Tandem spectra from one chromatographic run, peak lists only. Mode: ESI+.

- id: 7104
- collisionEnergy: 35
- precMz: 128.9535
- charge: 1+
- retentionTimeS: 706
ProductMz    Relative
=========================
83.060       100
84.044       77
128.953      64
44.049       60
62.982       54
61.974       50
70.065       41
104.027      28

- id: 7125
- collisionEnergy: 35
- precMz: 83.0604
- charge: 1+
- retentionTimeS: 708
ProductMz    Relative
=========================
42.034       100

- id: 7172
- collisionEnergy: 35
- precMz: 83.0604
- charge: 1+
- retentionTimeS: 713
ProductMz    Relative
=========================
42.034       100

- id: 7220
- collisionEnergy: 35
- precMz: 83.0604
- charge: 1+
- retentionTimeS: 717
ProductMz    Relative
=========================
42.034       100

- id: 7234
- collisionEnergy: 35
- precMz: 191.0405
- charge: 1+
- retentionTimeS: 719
ProductMz    Relative
=========================
148.112      100
99.993       93
191.040      86
63.991       59
118.994      56
44.049       49
134.978      49
56.945       43

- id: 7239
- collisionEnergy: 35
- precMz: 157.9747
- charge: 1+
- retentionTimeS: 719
ProductMz    Relative
=========================
58.065       100
57.070       16
58.904       9

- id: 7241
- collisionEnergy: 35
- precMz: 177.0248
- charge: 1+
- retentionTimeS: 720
ProductMz    Relative
=========================
177.024      100
134.096      61
159.998      55
62.982       45
76.957       37
159.014      29
136.874      23
150.068      21
103.008      21

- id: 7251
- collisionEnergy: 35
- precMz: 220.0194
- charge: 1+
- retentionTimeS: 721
ProductMz    Relative
=========================
62.982       100
104.992      60
197.846      54
183.111      53

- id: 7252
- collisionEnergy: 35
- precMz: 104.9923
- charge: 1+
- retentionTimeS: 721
ProductMz    Relative
=========================
64.016       100
50.725       27
77.038       18
75.496       16
57.525       16
76.448       15

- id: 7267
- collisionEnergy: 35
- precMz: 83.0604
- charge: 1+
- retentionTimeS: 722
ProductMz    Relative
=========================
42.034       100

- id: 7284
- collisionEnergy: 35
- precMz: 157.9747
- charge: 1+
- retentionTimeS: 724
ProductMz    Relative
=========================
58.065       100
57.070       31
85.065       13
56.947       12

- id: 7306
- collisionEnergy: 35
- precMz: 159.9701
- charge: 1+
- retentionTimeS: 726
ProductMz    Relative
=========================
149.617      100
149.606      65
149.629      65
153.328      51
110.986      50
99.285       49
125.722      48
50.770       46
145.228      45
61.866       44
59.388       43
53.320       42
91.432       42
77.694       42
83.525       41
44.250       41
42.515       40

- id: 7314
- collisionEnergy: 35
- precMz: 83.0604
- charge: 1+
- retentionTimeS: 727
ProductMz    Relative
=========================
42.034       100

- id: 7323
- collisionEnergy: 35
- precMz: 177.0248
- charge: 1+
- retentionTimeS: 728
ProductMz    Relative
=========================
159.997      100
134.096      85
177.025      82
45.033       75
76.957       74
62.982       72
150.043      51
130.164      47
62.036       44

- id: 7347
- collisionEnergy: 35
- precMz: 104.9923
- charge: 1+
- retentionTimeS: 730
ProductMz    Relative
=========================
64.016       100
95.049       23
82.960       14
66.097       14

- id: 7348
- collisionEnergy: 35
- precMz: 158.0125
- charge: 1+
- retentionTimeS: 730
ProductMz    Relative
=========================
58.065       100
85.065       17
48.072       13
67.934       12

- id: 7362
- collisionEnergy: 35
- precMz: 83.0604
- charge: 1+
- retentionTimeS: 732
ProductMz    Relative
=========================
42.034       100

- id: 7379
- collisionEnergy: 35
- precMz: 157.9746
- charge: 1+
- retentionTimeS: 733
ProductMz    Relative
=========================
58.065       100
57.070       23
85.064       14
43.917       10

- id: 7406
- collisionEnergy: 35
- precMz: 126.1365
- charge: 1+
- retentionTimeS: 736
ProductMz    Relative
=========================
43.020       100
62.088       100
96.004       90

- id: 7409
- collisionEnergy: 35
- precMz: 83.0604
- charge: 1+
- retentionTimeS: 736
ProductMz    Relative
=========================
42.034       100

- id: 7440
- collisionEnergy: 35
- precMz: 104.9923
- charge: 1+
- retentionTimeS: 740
ProductMz    Relative
=========================
64.016       100
95.049       19
66.048       18

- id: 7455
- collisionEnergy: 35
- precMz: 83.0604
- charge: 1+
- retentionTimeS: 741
ProductMz    Relative
=========================
42.034       100

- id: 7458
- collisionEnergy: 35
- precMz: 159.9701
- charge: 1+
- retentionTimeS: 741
ProductMz    Relative
=========================
149.620      100
149.596      72
110.702      54
149.641      53
84.636       52
149.631      52
99.780       50
95.642       50
90.243       48
57.066       48
149.608      48
98.293       48
68.047       47
87.674       47
95.978       47
43.399       46
116.280      46
98.402       45

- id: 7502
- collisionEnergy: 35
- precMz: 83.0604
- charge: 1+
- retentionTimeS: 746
ProductMz    Relative
=========================
42.034       100

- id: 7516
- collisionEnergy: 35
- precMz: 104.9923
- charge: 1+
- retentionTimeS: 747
ProductMz    Relative
=========================
64.016       100
50.726       46
95.049       34
71.275       26
42.823       26
51.458       23
70.349       23
58.825       23
50.245       22
75.611       22
42.047       22

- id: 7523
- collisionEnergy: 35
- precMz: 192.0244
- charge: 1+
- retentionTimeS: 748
ProductMz    Relative
=========================
62.982       100
149.604      70
149.613      67
149.627      65
52.096       53
149.592      48
42.828       48
42.072       47
138.742      47
150.263      47
121.799      45
57.961       45
125.838      43
66.347       43

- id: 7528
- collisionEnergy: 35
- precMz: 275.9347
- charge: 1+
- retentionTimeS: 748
ProductMz    Relative
=========================
50.725       100
132.924      80
178.288      78
111.719      73
76.328       70
213.344      69
267.641      68
226.959      66
97.933       62
82.738       60
64.270       59
78.319       59
93.748       56

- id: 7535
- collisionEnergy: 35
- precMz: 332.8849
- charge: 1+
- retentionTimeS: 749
ProductMz    Relative
=========================
119.085      100
101.017      60
91.054       56
84.044       40
185.780      36
248.176      35
252.241      35
197.945      34
222.213      34
254.766      33
195.010      33
315.073      32
66.046       31
68.957       31
171.940      31
204.199      30
111.145      29

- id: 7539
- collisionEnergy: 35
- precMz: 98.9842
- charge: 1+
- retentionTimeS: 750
ProductMz    Relative
=========================
98.984       100
43.018       13
80.007       4
47.050       4
80.967       4

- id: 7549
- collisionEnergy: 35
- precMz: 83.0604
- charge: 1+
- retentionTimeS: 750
ProductMz    Relative
=========================
42.034       100

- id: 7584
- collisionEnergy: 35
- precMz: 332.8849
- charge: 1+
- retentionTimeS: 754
ProductMz    Relative
=========================
101.017      100
119.085      94
91.054       73
243.186      64
222.934      60

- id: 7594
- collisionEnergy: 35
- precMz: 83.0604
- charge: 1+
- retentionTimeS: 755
ProductMz    Relative
=========================
42.034       100

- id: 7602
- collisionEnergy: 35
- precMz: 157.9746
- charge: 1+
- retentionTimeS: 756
ProductMz    Relative
=========================
58.065       100
41.038       17
63.002       12

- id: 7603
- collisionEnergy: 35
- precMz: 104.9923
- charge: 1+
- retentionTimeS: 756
ProductMz    Relative
=========================
64.016       100
53.979       21
71.013       20
47.030       18

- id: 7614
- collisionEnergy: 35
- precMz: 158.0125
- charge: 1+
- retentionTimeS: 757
ProductMz    Relative
=========================
58.065       100
56.919       13
124.155      11

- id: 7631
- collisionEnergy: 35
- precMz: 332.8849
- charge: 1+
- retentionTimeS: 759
ProductMz    Relative
=========================
119.086      100
91.054       57
149.060      43
260.143      42
102.058      41
112.058      40
145.902      37

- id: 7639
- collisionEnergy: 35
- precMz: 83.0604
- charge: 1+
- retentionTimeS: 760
ProductMz    Relative
=========================
42.034       100

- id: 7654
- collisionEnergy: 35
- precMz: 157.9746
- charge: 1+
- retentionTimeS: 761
ProductMz    Relative
=========================
58.065       100
149.607      26
149.618      23
134.763      18
72.382       18
110.439      18
150.229      17
149.596      17
62.412       17
72.504       15
92.322       15

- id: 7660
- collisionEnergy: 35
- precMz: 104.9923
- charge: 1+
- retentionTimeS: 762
ProductMz    Relative
=========================
64.015       100
95.049       48
63.166       35
56.214       31
63.375       31
48.683       30
59.892       29
45.843       29
73.673       29
56.307       25

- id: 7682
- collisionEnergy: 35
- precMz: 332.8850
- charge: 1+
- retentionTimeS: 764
ProductMz    Relative
=========================
91.054       100
119.085      67
159.970      56
149.059      55
117.960      51
272.788      48
278.838      48
250.926      44
283.171      43
68.094       41

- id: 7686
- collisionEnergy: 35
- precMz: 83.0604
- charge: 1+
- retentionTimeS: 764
ProductMz    Relative
=========================
42.034       100

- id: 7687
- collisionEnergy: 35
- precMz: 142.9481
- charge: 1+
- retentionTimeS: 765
ProductMz    Relative
=========================
61.028       100
43.018       30
42.034       14
43.939       5

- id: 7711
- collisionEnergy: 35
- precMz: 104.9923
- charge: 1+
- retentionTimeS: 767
ProductMz    Relative
=========================
64.016       100
50.725       65
91.854       37
100.853      36
99.639       35
72.727       34
52.503       34
62.583       34
64.262       33
64.305       33
55.008       29

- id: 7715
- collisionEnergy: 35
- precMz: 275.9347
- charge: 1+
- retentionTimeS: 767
ProductMz    Relative
=========================
84.044       100
130.049      54
219.929      33
111.140      32
176.963      32
216.919      30
94.987       30
267.045      29

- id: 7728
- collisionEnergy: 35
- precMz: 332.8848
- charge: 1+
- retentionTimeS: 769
ProductMz    Relative
=========================
91.054       100
119.085      95
58.065       92
268.891      87
269.123      79
98.984       75
86.946       74
238.975      67
240.269      67
90.054       63

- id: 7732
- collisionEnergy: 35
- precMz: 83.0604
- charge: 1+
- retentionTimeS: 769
ProductMz    Relative
=========================
42.034       100

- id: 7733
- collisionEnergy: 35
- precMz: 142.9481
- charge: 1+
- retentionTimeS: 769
ProductMz    Relative
=========================
61.028       100
43.018       53
42.034       8
124.937      7

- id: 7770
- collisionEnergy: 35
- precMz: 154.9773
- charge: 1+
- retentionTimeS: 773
ProductMz    Relative
=========================
43.018       100
55.054       90
65.080       73
83.106       70
51.909       62

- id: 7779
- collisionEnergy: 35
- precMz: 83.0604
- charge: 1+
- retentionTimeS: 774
ProductMz    Relative
=========================
42.034       100

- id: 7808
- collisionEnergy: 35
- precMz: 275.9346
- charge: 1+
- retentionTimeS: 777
ProductMz    Relative
=========================
50.725       100
195.965      75
49.347       74
167.621      73
168.461      72
179.550      72
83.422       69
98.698       68
105.400      68
74.175       68
111.820      68
60.638       67
116.122      67
222.271      66
119.790      63
65.558       61
72.590       61
55.110       61
66.852       55

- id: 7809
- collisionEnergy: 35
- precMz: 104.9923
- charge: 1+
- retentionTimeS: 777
ProductMz    Relative
=========================
64.016       100
95.049       51
41.034       26

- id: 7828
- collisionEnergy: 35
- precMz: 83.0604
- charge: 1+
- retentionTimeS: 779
ProductMz    Relative
=========================
42.034       100

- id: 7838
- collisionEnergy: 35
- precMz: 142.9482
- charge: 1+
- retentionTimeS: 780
ProductMz    Relative
=========================
61.028       100
43.018       45
45.053       18
44.049       6

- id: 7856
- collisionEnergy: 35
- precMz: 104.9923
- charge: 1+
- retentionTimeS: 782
ProductMz    Relative
=========================
64.016       100
95.049       55
79.990       24
44.968       24

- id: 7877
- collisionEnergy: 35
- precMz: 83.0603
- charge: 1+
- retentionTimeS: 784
ProductMz    Relative
=========================
42.034       100

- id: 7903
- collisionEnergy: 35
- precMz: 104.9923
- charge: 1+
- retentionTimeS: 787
ProductMz    Relative
=========================
64.016       100
95.049       48
77.019       33
48.965       29

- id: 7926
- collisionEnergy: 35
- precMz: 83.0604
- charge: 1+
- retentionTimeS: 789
ProductMz    Relative
=========================
42.034       100

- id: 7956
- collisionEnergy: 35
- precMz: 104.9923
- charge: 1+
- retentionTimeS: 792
ProductMz    Relative
=========================
64.016       100
95.049       45
68.060       22

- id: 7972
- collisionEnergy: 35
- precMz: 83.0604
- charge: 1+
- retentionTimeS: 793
ProductMz    Relative
=========================
42.034       100

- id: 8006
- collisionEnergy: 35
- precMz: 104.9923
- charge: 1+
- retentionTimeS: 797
ProductMz    Relative
=========================
64.016       100
95.049       57
44.049       36
61.914       30

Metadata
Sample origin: Homo sapiens
Instrument: Thermo Orbitrap Fusion Lumos Tribrid
This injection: health: leukemia, short-term responder to CD19 CAR T therapy; method: HILIC positive mode; treatment: rapamycin (mTOR inhibitor); material: CAR-T cells
Data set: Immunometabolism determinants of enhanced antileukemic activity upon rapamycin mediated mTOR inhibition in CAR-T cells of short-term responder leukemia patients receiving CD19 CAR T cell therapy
